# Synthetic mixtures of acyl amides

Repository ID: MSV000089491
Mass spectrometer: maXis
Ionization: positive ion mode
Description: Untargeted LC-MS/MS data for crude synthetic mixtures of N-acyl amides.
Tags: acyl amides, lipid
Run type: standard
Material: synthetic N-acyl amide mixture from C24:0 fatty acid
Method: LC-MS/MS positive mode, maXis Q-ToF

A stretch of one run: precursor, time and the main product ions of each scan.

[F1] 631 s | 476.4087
{"x": [121.0640, 476.4089, 473.3460, 474.3499, 474.4324, 138.0910, 122.0666, 123.0409, 193.0821, 365.1591, 349.1581, 191.0714, 197.0770, 417.3335], "int": [100, 74, 66, 35, 25, 21, 15, 5, 3, 3, 3, 3, 3, 3]}

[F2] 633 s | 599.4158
{"x": [599.4174, 123.0407, 209.0794, 195.0998, 237.1111, 197.0767, 235.1309, 597.3149, 295.1530, 181.0817, 283.1121, 597.3589, 223.0931, 279.1255], "int": [100, 4, 3, 3, 2, 2, 2, 2, 2, 2, 2, 2, 1, 1]}

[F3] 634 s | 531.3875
{"x": [531.3879, 529.4570, 123.0420, 197.0782, 136.0746, 529.3748, 165.0541, 209.0777, 182.0814, 237.1132, 255.1197, 193.0807, 528.4416, 529.2933], "int": [100, 15, 4, 2, 2, 2, 2, 2, 2, 1, 1, 1, 1, 1]}

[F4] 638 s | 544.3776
{"x": [544.3769, 123.0410, 181.0841, 195.0984, 193.0847, 255.1213, 295.1489, 209.0811, 177.0924, 541.3968, 235.1338, 484.3729, 197.0786, 137.0564], "int": [100, 8, 7, 4, 3, 3, 3, 3, 3, 2, 2, 2, 2, 2]}

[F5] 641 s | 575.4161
{"x": [575.4133, 225.0682, 208.0428, 226.0706, 209.0441, 123.0409, 181.0843, 573.3951, 255.1180, 267.1217, 573.4834, 193.0856, 197.0790, 295.1499], "int": [100, 31, 23, 4, 4, 3, 2, 2, 2, 2, 2, 1, 1, 1]}

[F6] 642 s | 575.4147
{"x": [575.4124, 208.0421, 225.0674, 573.4020, 573.4834, 226.0711, 573.2991, 181.0844, 123.0407, 179.0677, 209.0477, 255.1214, 193.0814, 211.0946], "int": [100, 13, 12, 3, 3, 3, 2, 2, 2, 2, 2, 1, 1, 1]}

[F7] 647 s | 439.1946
{"x": [123.0416, 181.0819, 237.1067, 121.0604, 193.0837, 437.2150, 137.0556, 223.0976, 251.1239, 255.1208, 165.0510, 265.1073, 253.1048, 183.0653], "int": [100, 75, 60, 51, 51, 49, 40, 39, 38, 38, 37, 35, 33, 32]}

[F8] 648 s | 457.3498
{"x": [457.3498, 123.0416, 137.0559, 209.0778, 237.1102, 181.0833, 251.1262, 455.2354, 279.1165, 255.1199, 183.0627, 325.1622, 138.0633, 197.0753], "int": [100, 11, 4, 4, 3, 3, 3, 2, 2, 2, 2, 2, 2, 2]}

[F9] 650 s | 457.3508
{"x": [457.3503, 123.0407, 197.0804, 181.0830, 325.1638, 193.0825, 267.1225, 137.0595, 269.1362, 179.0651, 209.0783, 255.1259, 179.1021, 295.1528], "int": [100, 6, 6, 5, 4, 3, 3, 3, 2, 2, 2, 2, 2, 2]}

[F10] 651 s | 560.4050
{"x": [560.4055, 558.4973, 557.4893, 197.0786, 123.0401, 195.0966, 181.0823, 179.1034, 239.1262, 223.0933, 237.1066, 557.4152, 193.0840, 558.4326], "int": [100, 6, 5, 3, 3, 2, 2, 2, 2, 2, 1, 1, 1, 1]}

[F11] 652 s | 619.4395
{"x": [619.4393, 560.4022, 617.4156, 540.0097, 617.4539, 123.0412, 561.4073, 209.0739, 237.1119, 617.2903, 181.0799, 197.0794, 183.0637, 211.0897], "int": [100, 8, 3, 3, 3, 3, 3, 2, 2, 2, 2, 2, 2, 1]}

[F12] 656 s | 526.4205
{"x": [526.4207, 209.0786, 181.0830, 523.6025, 295.1511, 223.0915, 237.1066, 123.0420, 197.0798, 183.0618, 251.1253, 179.0687, 137.0580, 293.1343], "int": [100, 5, 3, 3, 3, 2, 2, 2, 2, 2, 2, 2, 1, 1]}
